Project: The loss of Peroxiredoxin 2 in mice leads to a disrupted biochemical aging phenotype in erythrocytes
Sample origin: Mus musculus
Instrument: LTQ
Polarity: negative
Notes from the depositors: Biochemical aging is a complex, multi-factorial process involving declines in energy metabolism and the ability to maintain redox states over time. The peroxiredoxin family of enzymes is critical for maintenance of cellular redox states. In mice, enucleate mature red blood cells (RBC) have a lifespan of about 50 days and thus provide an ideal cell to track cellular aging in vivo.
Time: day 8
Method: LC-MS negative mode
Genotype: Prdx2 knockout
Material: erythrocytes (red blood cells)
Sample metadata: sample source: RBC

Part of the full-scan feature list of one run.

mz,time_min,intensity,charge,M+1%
313.2,4.86,6.6e4,1,19
145.0,4.89,5.1e4,-,-
190.3,4.93,6.3e6,1,10
189.5,4.93,1.6e6,-,-
188.5,4.93,1.7e5,-,-
381.1,4.93,3.6e4,1,22
250.8,4.93,1.8e4,-,-
380.2,4.93,1.6e4,-,-
251.9,4.93,1.4e4,-,-
236.1,4.94,5.0e4,1,15
257.2,4.94,1.9e4,1,12
187.4,4.94,1.5e4,-,-
171.2,4.96,6.5e4,-,-
297.2,4.96,1.8e4,-,-
311.1,4.96,1.3e4,-,-
645.0,5.01,2.7e4,1,43
339.2,5.01,2.0e4,1,29
474.7,5.02,6.0e4,1,12
412.9,5.02,3.1e4,1,8
339.3,5.02,2.0e4,1,29
257.2,5.05,2.0e4,1,16
447.1,5.06,1.9e4,1,13
211.2,5.06,1.5e4,-,-
407.3,5.06,1.3e4,-,-
271.3,5.07,4.2e4,1,19
279.2,5.07,2.4e4,1,24
292.0,5.07,1.9e4,-,-
339.2,5.08,7.3e4,-,-
341.2,5.11,3.8e4,1,20
377.8,5.11,3.2e4,-,-
316.3,5.11,1.5e4,-,-
338.1,5.11,2.1e4,-,-
277.1,5.12,2.8e5,1,17
338.7,5.12,1.5e5,1,17
185.2,5.12,3.0e4,-,-
353.2,5.13,2.2e4,1,21
310.2,5.13,3.1e4,-,-
149.2,5.13,2.9e4,-,-
194.1,5.13,2.6e4,1,20
310.8,5.14,2.2e5,1,17
249.2,5.14,2.1e5,1,18
742.2,5.15,3.9e4,1,38
362.8,5.16,2.0e4,1,30
317.3,5.18,1.7e5,-,-
367.3,5.18,6.5e4,1,21
726.3,5.18,2.5e4,1,49
266.4,5.18,1.8e4,-,-
290.2,5.18,2.4e4,-,-
402.2,5.20,2.8e4,-,-
463.7,5.20,2.8e4,1,36
241.2,5.20,1.9e4,1,24
222.4,5.21,3.0e4,1,23
399.2,5.21,1.3e4,-,-
381.3,5.21,2.8e5,1,23
199.2,5.22,4.1e5,1,13
330.6,5.22,2.9e4,-,-
367.3,5.23,1.8e4,-,-
646.1,5.23,1.6e5,1,37
322.5,5.23,2.0e4,-,-
235.2,5.23,1.4e4,-,-
315.5,5.23,1.3e4,-,-
269.4,5.24,3.5e4,-,-
455.3,5.24,3.4e4,-,-
632.1,5.24,3.1e4,1,43
295.3,5.24,1.6e4,-,-
254.5,5.24,1.5e4,-,-
456.5,5.25,7.0e5,1,18
412.9,5.25,1.2e5,1,21
474.5,5.25,4.2e4,1,28
412.3,5.25,2.4e4,-,-
488.3,5.25,2.2e4,-,-
444.2,5.25,2.2e4,-,-
487.3,5.25,1.8e4,-,-
473.6,5.25,1.7e4,-,-
473.0,5.25,1.3e4,-,-
262.1,5.25,1.3e4,-,-
395.3,5.26,3.8e4,1,30
454.5,5.26,1.8e4,-,-
297.2,5.26,6.0e4,1,29
418.5,5.26,3.3e4,-,-
265.3,5.26,3.3e4,-,-
250.4,5.26,3.1e4,-,-
357.1,5.26,2.2e4,-,-
397.3,5.26,1.9e4,-,-
296.3,5.27,2.5e4,-,-
339.4,5.27,1.7e4,-,-
225.3,5.28,4.0e4,1,17
286.2,5.28,1.6e4,-,-
273.6,5.29,4.0e4,-,-
531.9,5.29,2.6e4,-,-
175.1,5.29,2.0e4,1,14
151.1,5.29,1.9e4,-,-
437.9,5.29,1.8e4,-,-
326.2,5.29,1.4e4,-,-
616.7,5.29,1.3e4,-,-
213.2,5.29,4.7e7,1,13
427.9,5.29,9.9e5,1,16
258.9,5.29,3.4e5,1,12
854.3,5.29,6.4e4,1,42
764.4,5.29,5.6e4,1,32
106.2,5.29,5.5e4,-,-
274.1,5.29,4.5e4,-,-
532.4,5.29,3.7e4,1,26
856.3,5.29,3.2e4,-,-
273.0,5.29,3.1e4,-,-
274.8,5.29,2.7e4,-,-
328.3,5.29,2.6e4,-,-
228.9,5.29,2.4e4,-,-
650.8,5.29,2.3e4,-,-
113.1,5.29,2.1e4,-,-
398.3,5.29,2.0e4,-,-
794.1,5.29,1.6e4,-,-
526.3,5.29,1.4e4,-,-
338.9,5.30,1.0e5,1,23
277.3,5.30,9.9e4,1,17
338.3,5.30,3.3e4,-,-
272.5,5.30,2.6e4,-,-
310.4,5.30,2.2e4,-,-
440.3,5.30,2.1e4,-,-
275.2,5.30,1.6e4,-,-
425.2,5.30,1.6e4,-,-
868.3,5.30,1.4e4,-,-
795.2,5.30,1.4e4,-,-
361.1,5.30,1.4e4,-,-
465.5,5.30,1.4e4,-,-
513.8,5.30,1.4e4,-,-
512.6,5.30,1.4e4,-,-
341.2,5.30,1.4e4,-,-
299.3,5.31,9.8e4,-,-
375.0,5.31,1.5e4,-,-
267.2,5.31,1.5e4,-,-
460.5,5.31,1.4e4,-,-
399.1,5.31,3.0e4,-,-
359.4,5.31,2.4e4,-,-
105.9,5.31,2.3e4,-,-
385.2,5.32,1.3e5,1,26
409.4,5.32,5.4e4,1,29
383.0,5.32,2.5e4,-,-
444.8,5.32,1.5e4,-,-
233.2,5.32,1.3e4,-,-
311.3,5.33,1.6e5,1,19
372.8,5.33,5.5e4,1,25
239.3,5.33,2.2e4,-,-
513.2,5.33,1.3e4,-,-
321.1,5.34,3.2e4,-,-
421.4,5.34,2.8e4,-,-
467.3,5.34,2.7e4,-,-
381.1,5.34,1.5e4,-,-
254.4,5.34,2.0e7,1,13
253.5,5.34,6.0e6,-,-
509.3,5.34,1.1e6,1,27
252.5,5.34,1.1e6,-,-
508.3,5.34,8.9e5,-,-
300.2,5.34,1.6e5,-,-
299.4,5.34,8.0e4,-,-
468.1,5.34,7.8e4,1,27
313.3,5.34,2.5e4,-,-
353.3,5.34,2.4e4,-,-
309.3,5.34,1.6e4,-,-
248.6,5.34,1.4e4,-,-
322.4,5.34,1.3e4,-,-
507.3,5.35,2.6e5,-,-
251.6,5.35,2.6e5,-,-
482.1,5.35,7.5e4,1,25
250.5,5.35,6.4e4,-,-
249.5,5.35,4.6e4,-,-
480.9,5.35,2.7e4,-,-
298.6,5.35,2.0e4,-,-
423.3,5.35,1.8e4,-,-
352.2,5.35,1.7e4,-,-
227.3,5.36,1.7e6,1,14
291.3,5.36,7.3e4,1,16
481.3,5.36,4.4e4,-,-
480.4,5.36,2.1e4,-,-
314.3,5.36,1.9e4,-,-
497.4,5.36,2.4e4,-,-
482.7,5.36,1.5e4,-,-
301.3,5.37,1.4e5,1,19
325.2,5.38,2.0e5,1,22
386.8,5.38,5.6e4,1,18
425.2,5.38,1.7e4,-,-
293.2,5.38,2.7e4,1,26
544.2,5.39,4.3e4,1,41
568.3,5.39,1.6e4,1,38
324.4,5.39,1.6e4,-,-
453.3,5.39,2.3e4,-,-
398.7,5.39,1.6e4,-,-
489.3,5.40,1.6e4,-,-
305.3,5.41,5.5e4,1,26
270.5,5.41,5.3e4,-,-
366.8,5.41,3.4e4,-,-
271.3,5.41,3.0e4,-,-
259.2,5.41,2.2e4,-,-
309.2,5.41,1.3e4,-,-
241.3,5.42,7.7e5,1,15
343.2,5.42,5.7e4,1,26
513.3,5.42,2.3e4,1,48
481.3,5.43,5.1e5,1,32
327.3,5.43,9.5e4,1,32
599.2,5.43,2.4e4,1,43
544.2,5.43,2.2e4,-,-
499.3,5.43,1.4e4,-,-
601.2,5.43,1.3e4,1,46
303.3,5.43,9.0e5,1,18
279.3,5.43,7.6e5,1,20
339.3,5.43,1.3e5,1,26
394.3,5.43,4.6e4,1,34
400.6,5.43,3.6e4,1,15
396.3,5.43,2.0e4,-,-
349.2,5.43,1.9e4,-,-
315.3,5.43,1.7e4,-,-
439.3,5.44,3.3e4,-,-
765.5,5.44,1.5e4,-,-
368.8,5.44,1.4e4,-,-
330.6,5.44,5.3e4,-,-
632.5,5.45,2.0e4,1,62
267.3,5.46,6.8e4,1,28
329.4,5.46,4.2e4,-,-
520.6,5.46,1.5e4,-,-
399.3,5.46,1.3e4,-,-
380.5,5.46,2.4e4,-,-
378.3,5.46,1.5e4,-,-
489.3,5.47,2.4e5,1,35
221.2,5.47,5.2e4,1,16
446.4,5.47,5.1e4,-,-
229.3,5.47,4.3e4,1,19
286.5,5.48,8.8e5,1,18
285.5,5.48,2.3e5,-,-
284.4,5.48,5.0e4,-,-
808.3,5.48,2.1e4,-,-
381.3,5.48,1.8e4,-,-
807.6,5.48,1.3e4,-,-
830.3,5.48,3.2e5,-,-
305.3,5.48,4.9e4,-,-
542.1,5.48,1.8e4,1,40
762.6,5.48,1.3e4,-,-
255.3,5.49,8.9e6,1,16
510.9,5.49,4.0e5,1,42
468.8,5.49,2.3e4,1,37
353.2,5.49,2.2e4,-,-
727.1,5.49,2.1e4,-,-
473.3,5.50,1.6e6,1,30
534.6,5.50,2.4e5,1,31
728.1,5.50,4.1e4,-,-
316.4,5.50,2.1e4,-,-
810.3,5.50,1.7e4,-,-
259.2,5.50,1.3e4,-,-
831.4,5.50,1.9e5,1,48
232.3,5.50,9.2e4,-,-
233.3,5.50,2.7e4,-,-
402.3,5.50,1.5e4,-,-
836.2,5.50,1.4e4,-,-
439.3,5.51,2.4e4,-,-
440.3,5.51,1.4e4,-,-
649.7,5.51,1.3e4,-,-
873.6,5.52,4.8e4,-,-
243.3,5.52,1.8e4,-,-
281.3,5.52,1.3e6,1,20
351.3,5.52,2.1e5,1,29
562.9,5.52,1.4e4,-,-
297.3,5.53,4.9e4,-,-
459.4,5.53,1.8e4,-,-
259.0,5.53,1.5e4,-,-
269.3,5.53,3.2e5,1,21
359.2,5.53,3.1e4,1,38
517.5,5.53,1.9e4,-,-
646.7,5.53,1.3e4,1,60
331.3,5.54,1.6e5,1,28
833.6,5.54,6.5e4,-,-
759.6,5.54,4.0e4,1,70
246.2,5.54,3.2e4,-,-
302.5,5.55,4.7e5,1,19
445.4,5.55,1.2e5,-,-
820.2,5.55,3.5e4,-,-
300.5,5.55,2.4e4,-,-
718.6,5.55,1.6e4,-,-
248.2,5.55,2.8e5,1,18
307.3,5.57,2.1e4,1,34
819.5,5.57,1.5e4,-,-
205.2,5.57,6.3e5,1,15
346.4,5.57,6.5e4,-,-
339.3,5.57,4.3e4,1,25
524.3,5.57,3.6e4,1,23
717.5,5.57,2.2e4,-,-
405.4,5.57,2.0e4,-,-
447.5,5.57,1.9e4,1,38
821.2,5.57,1.7e4,-,-
659.8,5.57,1.3e4,-,-
406.5,5.58,2.0e4,-,-
795.2,5.58,1.9e4,1,31
500.3,5.58,7.1e4,1,36
808.1,5.58,6.1e4,1,62
834.4,5.58,5.7e4,1,53
106.0,5.58,1.4e4,-,-
345.3,5.59,2.1e5,-,-
314.5,5.59,2.8e4,-,-
441.5,5.60,1.4e4,-,-
129.2,5.60,1.4e4,-,-
794.2,5.61,3.0e4,-,-
311.3,5.61,2.5e4,-,-
172.3,5.61,2.3e4,-,-
822.2,5.61,1.7e4,-,-
418.5,5.61,1.5e4,-,-
829.7,5.61,2.5e4,-,-
859.4,5.61,1.7e4,-,-
394.3,5.61,1.7e4,-,-
382.3,5.61,1.5e4,-,-
363.2,5.62,8.8e4,-,-
106.5,5.62,8.4e4,-,-
378.3,5.62,6.6e4,-,-
764.6,5.62,4.0e4,1,49
415.5,5.62,3.1e4,-,-
546.4,5.62,2.1e4,-,-
409.4,5.62,2.0e4,-,-
372.9,5.62,1.6e4,-,-
410.4,5.62,1.5e4,-,-
588.6,5.62,1.4e4,-,-
318.6,5.62,2.7e7,1,22
317.8,5.62,7.8e6,-,-
637.4,5.62,6.3e6,1,32
635.8,5.62,1.3e6,-,-
364.3,5.62,3.7e5,1,21
634.8,5.62,2.6e5,-,-
806.3,5.62,2.6e5,1,43
633.4,5.62,4.8e4,-,-
379.1,5.62,4.7e4,-,-
416.3,5.62,4.3e4,-,-
402.3,5.62,4.2e4,-,-
650.5,5.62,4.0e4,-,-
183.2,5.62,3.8e4,-,-
533.1,5.62,3.7e4,-,-
665.4,5.62,2.7e4,-,-
301.3,5.62,2.6e4,-,-
417.4,5.62,2.2e4,-,-
394.8,5.62,1.7e4,-,-
878.1,5.62,1.6e4,-,-
572.7,5.62,1.6e4,-,-
724.4,5.62,1.5e4,-,-
375.3,5.62,1.4e4,-,-
316.8,5.63,1.1e6,-,-
380.2,5.63,5.3e4,-,-
500.4,5.63,4.8e4,-,-
532.1,5.63,4.3e4,-,-
664.0,5.63,3.5e4,1,31
362.4,5.63,2.5e4,-,-
401.3,5.63,1.8e4,-,-
377.1,5.63,1.7e4,-,-
722.2,5.63,1.6e4,1,54
431.5,5.63,1.5e4,-,-
279.4,5.63,1.5e4,-,-
443.2,5.63,1.3e4,-,-
574.5,5.63,1.3e4,-,-
315.7,5.64,1.5e5,-,-
828.4,5.64,1.5e4,-,-
877.6,5.64,1.3e4,1,87
103.2,5.65,1.8e4,-,-
476.4,5.65,1.5e4,-,-
353.4,5.65,1.4e4,-,-
602.2,5.65,2.2e5,1,33
601.2,5.65,9.0e4,-,-
794.1,5.65,3.0e4,-,-
283.3,5.66,5.8e6,1,18
566.9,5.66,2.8e5,-,-
328.9,5.66,8.6e4,-,-
565.7,5.66,2.0e4,-,-
629.0,5.66,1.7e4,-,-
604.7,5.66,1.6e4,1,25
342.9,5.66,1.5e4,-,-
181.3,5.66,1.3e4,-,-
630.1,5.66,1.3e4,-,-
820.2,5.67,3.5e4,-,-
875.6,5.67,3.0e4,-,-
881.9,5.67,1.8e4,-,-
887.0,5.67,1.5e4,1,79
833.9,5.68,8.0e4,1,57
406.7,5.68,2.3e4,-,-
423.3,5.68,1.3e4,-,-
349.3,5.68,1.9e4,1,20
776.6,5.68,1.6e4,-,-
309.4,5.69,1.8e4,1,29
763.3,5.69,1.8e4,-,-
452.3,5.69,1.5e4,-,-
795.1,5.69,1.4e4,-,-
441.4,5.69,1.4e4,-,-
496.8,5.70,5.4e4,-,-
453.3,5.70,3.2e4,1,28
514.5,5.70,2.6e4,-,-
496.0,5.70,1.4e4,-,-
469.2,5.70,1.4e4,1,40
810.2,5.70,1.3e4,-,-
417.4,5.70,1.3e4,-,-
151.1,5.71,1.7e4,-,-
219.2,5.73,1.4e5,1,20
355.2,5.73,2.2e4,1,38
628.4,5.73,1.4e4,1,39
334.6,5.74,5.0e4,1,17
835.2,5.74,2.8e4,-,-
478.4,5.74,2.4e4,-,-
333.5,5.74,2.3e4,-,-
215.3,5.74,1.4e4,-,-
